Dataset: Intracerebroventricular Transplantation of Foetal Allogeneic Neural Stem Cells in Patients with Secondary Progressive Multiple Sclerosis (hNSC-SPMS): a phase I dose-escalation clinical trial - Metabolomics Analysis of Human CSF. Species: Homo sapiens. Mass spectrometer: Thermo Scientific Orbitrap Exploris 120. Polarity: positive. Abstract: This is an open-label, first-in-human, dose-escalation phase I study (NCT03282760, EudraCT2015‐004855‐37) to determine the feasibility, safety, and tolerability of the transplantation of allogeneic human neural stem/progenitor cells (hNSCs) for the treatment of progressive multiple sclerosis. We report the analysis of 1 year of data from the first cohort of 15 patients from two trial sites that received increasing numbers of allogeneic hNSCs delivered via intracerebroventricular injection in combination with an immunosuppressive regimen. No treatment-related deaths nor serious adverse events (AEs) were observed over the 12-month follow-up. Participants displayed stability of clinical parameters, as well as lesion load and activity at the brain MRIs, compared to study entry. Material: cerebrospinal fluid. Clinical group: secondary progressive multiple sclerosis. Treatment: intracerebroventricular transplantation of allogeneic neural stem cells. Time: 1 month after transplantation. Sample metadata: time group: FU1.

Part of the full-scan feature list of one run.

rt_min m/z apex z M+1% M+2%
2.20 495.1522 1.7e5 - - -
2.20 891.2323 8.3e4 1 73 49
2.20 69.0446 7.4e4 - - -
2.20 369.2633 6.8e4 - - -
2.20 538.1635 6.7e4 - - -
2.20 112.5279 5.9e4 - - -
2.20 641.2320 4.3e4 - - -
2.20 80.0495 2.6e5 - - -
2.20 223.9884 1.7e5 - - -
2.20 174.1277 1.3e5 - - -
2.20 227.2005 9.1e4 - - -
2.21 167.1251 4.6e5 - - -
2.21 172.1696 1.8e5 - - -
2.21 274.1087 1.4e5 - - -
2.21 199.1229 1.0e5 - - -
2.21 171.1379 1.0e5 - - -
2.21 80.9479 6.5e4 - - -
2.21 263.1617 4.3e4 - - -
2.21 284.9101 4.2e4 - - -
2.21 646.1876 4.2e4 - - -
2.21 356.0689 7.3e5 - - -
2.21 413.2876 4.9e5 - - -
2.21 423.1991 4.3e5 - - -
2.21 216.9227 3.6e5 - - -
2.21 304.8944 2.6e5 - - -
2.21 435.0552 1.9e5 - - -
2.21 352.8976 1.4e5 - - -
2.21 481.0607 1.2e5 - - -
2.21 373.2949 1.1e5 - - -
2.21 218.9197 1.1e5 - - -
2.21 420.8852 9.4e4 - - -
2.21 797.1621 6.7e4 1 74 -
2.21 786.1831 5.7e4 - - -
2.21 131.9743 5.1e4 - - -
2.21 812.6727 4.9e4 - - -
2.21 434.3056 4.6e4 - - -
2.21 333.2038 4.0e4 - - -
2.22 440.8693 1.0e5 - - -
2.22 298.3469 7.9e4 - - -
2.22 209.9460 6.8e4 - - -
2.22 343.2664 4.0e4 - - -
2.22 114.0735 4.9e5 - - -
2.22 113.0711 3.9e5 - - -
2.22 124.0870 3.3e5 - - -
2.22 167.0554 2.4e5 - - -
2.22 83.0605 2.3e5 - - -
2.22 149.0449 1.8e5 - - -
2.22 190.0714 1.5e5 - - -
2.22 889.2335 1.1e5 1 82 -
2.22 201.1849 9.0e4 - - -
2.22 90.0085 8.5e4 - - -
2.22 705.1933 7.8e4 - - -
2.22 947.1985 7.1e4 1 63 41
2.22 100.1123 6.0e4 - - -
2.22 397.3325 6.0e4 - - -
2.22 172.9563 5.4e4 - - -
2.22 804.2644 4.7e4 - - -
2.22 508.8568 4.1e4 - - -
2.23 179.1066 2.1e5 - - -
2.23 250.1339 9.0e4 - - -
2.23 945.1999 8.3e4 - - -
2.23 189.0917 7.3e4 - - -
2.23 857.1855 6.8e4 - - -
2.23 799.1603 5.1e4 1 46 -
2.23 371.2770 4.8e4 - - -
2.23 183.1743 4.7e4 - - -
2.23 953.3036 4.4e4 - - -
2.23 384.3248 4.2e4 - - -
2.23 852.2295 4.1e4 1 69 -
2.23 354.8947 3.9e4 - - -
2.23 137.1326 1.9e5 - - -
2.23 250.1187 1.8e5 - - -
2.23 305.1723 1.7e5 - - -
2.23 88.5091 7.3e4 - - -
2.23 110.5188 6.6e4 - - -
2.23 935.2219 5.0e4 - - -
2.23 459.3294 4.0e4 - - -
2.23 283.1905 3.9e4 - - -
2.24 353.2298 1.0e5 1 19 -
2.24 710.1491 1.0e5 - - -
2.24 323.1466 9.7e4 - - -
2.24 333.0651 6.6e4 - - -
2.24 435.1779 1.6e5 - - -
2.24 704.1935 1.3e5 - - -
2.24 669.1565 7.4e4 1 46 41
2.24 411.2718 6.8e4 - - -
2.24 859.1848 4.3e4 - - -
2.25 85.0762 6.6e5 - - -
2.25 113.0711 5.9e5 - - -
2.25 83.0605 5.1e5 - - -
2.25 124.0871 4.7e5 - - -
2.25 451.2093 3.5e5 1 22 -
2.25 212.2009 3.2e5 - - -
2.25 99.0555 2.6e5 - - -
2.25 369.2612 2.3e5 1 22 -
2.25 128.1183 1.9e5 - - -
2.25 87.0918 1.8e5 - - -
2.25 423.1990 1.6e5 - - -
2.25 329.2687 1.3e5 1 18 -
2.25 101.0711 1.3e5 - - -
2.25 110.0715 1.2e5 - - -
2.25 163.0978 1.1e5 - - -
2.25 111.0918 9.8e4 - - -
2.25 446.2538 7.7e4 - - -
2.25 153.1134 7.7e4 - - -
2.25 97.0762 7.2e4 - - -
2.25 429.2272 6.4e4 - - -
2.25 179.0927 6.2e4 - - -
2.25 706.1910 5.8e4 1 49 -
2.25 95.0605 5.0e4 - - -
2.25 155.1291 4.9e4 - - -
2.25 101.0348 4.3e4 - - -
2.25 709.1477 1.6e5 - - -
2.25 786.1475 1.0e5 - - -
2.25 711.1464 6.1e4 1 45 -
2.25 281.1384 3.1e5 1 14 -
2.25 385.2010 3.0e5 - - -
2.25 946.2005 6.5e4 - - -
2.25 89.0084 4.7e4 - - -
2.25 251.2006 4.0e4 - - -
2.26 505.0870 1.8e5 1 37 21
2.26 780.1917 1.4e5 - - -
2.26 243.0838 9.9e4 - - -
2.26 257.1148 3.6e5 - - -
2.26 235.1329 1.9e5 - - -
2.26 785.1471 1.6e5 - - -
2.26 541.1083 4.1e4 - - -
2.27 299.0618 7.3e5 - - -
2.27 135.0030 3.7e5 - - -
2.27 338.0740 3.2e5 - - -
2.27 281.0511 3.1e5 - - -
2.27 322.0778 2.9e5 - - -
2.27 159.9692 2.6e5 - - -
2.27 339.0719 2.1e5 - - -
2.27 369.0123 1.8e5 - - -
2.27 180.9898 1.7e5 - - -
2.27 390.9943 1.6e5 1 26 13
2.27 315.0931 1.5e5 - - -
2.27 329.2299 1.3e5 - - -
2.27 140.0683 1.2e5 - - -
2.27 300.0609 1.2e5 - - -
2.27 186.9810 1.0e5 - - -
2.27 288.2534 9.9e4 - - -
2.27 410.0156 9.0e4 - - -
2.27 301.0585 8.9e4 - - -
2.27 338.1088 8.5e4 - - -
2.27 410.0390 8.4e4 - - -
2.27 787.1451 8.4e4 1 52 -
2.27 181.9883 7.8e4 - - -
2.27 458.9818 7.4e4 - - -
2.27 138.9954 7.3e4 - - -
2.27 183.9856 6.2e4 - - -
2.27 207.0320 6.1e4 - - -
2.27 835.6675 6.0e4 1 50 -
2.27 503.0871 5.7e4 - - -
2.27 493.0426 4.6e4 - - -
2.27 811.6025 4.2e4 - - -
2.27 436.9998 4.1e4 - - -
2.27 200.0005 4.1e4 - - -
2.27 525.1621 4.0e4 - - -
2.27 367.2456 6.6e5 1 17 -
2.27 236.1104 2.7e5 - - -
2.27 327.2531 1.5e5 1 18 -
2.27 332.1196 1.3e5 - - -
2.27 373.2561 7.2e4 - - -
2.27 345.2636 4.5e4 - - -
2.27 139.9633 4.2e4 - - -
2.28 179.1542 1.5e5 - - -
2.28 433.0474 1.4e5 - - -
2.28 307.1880 1.1e5 - - -
2.28 451.2092 1.1e5 - - -
2.28 252.1200 4.6e4 - - -
2.28 630.1745 3.9e4 - - -
2.28 446.2538 8.1e4 - - -
2.28 415.0367 7.1e4 - - -
2.28 237.1849 5.6e4 - - -
2.28 402.3579 4.4e4 - - -
2.28 94.0451 4.0e4 - - -
2.29 361.2326 4.4e5 - - -
2.29 299.2581 2.5e5 - - -
2.29 429.2201 2.0e5 - - -
2.29 277.1774 1.4e5 - - -
2.29 281.2475 1.3e5 - - -
2.29 90.0084 9.9e4 - - -
2.29 111.5221 8.8e4 - - -
2.29 636.1125 6.1e4 - - -
2.29 642.0680 5.3e4 - - -
2.29 264.0354 6.0e5 2 27 -
2.29 391.0912 4.3e5 - - -
2.29 284.5486 3.0e5 - - -
2.29 567.0616 2.3e5 - - -
2.29 481.0607 2.1e5 - - -
2.29 435.0551 2.0e5 - - -
2.29 512.9982 8.6e4 - - -
2.29 745.1544 8.2e4 - - -
2.29 845.1131 7.7e4 1 68 59
2.29 641.0676 7.7e4 - - -
2.29 495.0221 4.6e4 - - -
2.29 242.9255 4.3e4 - - -
2.29 534.9803 4.2e4 - - -
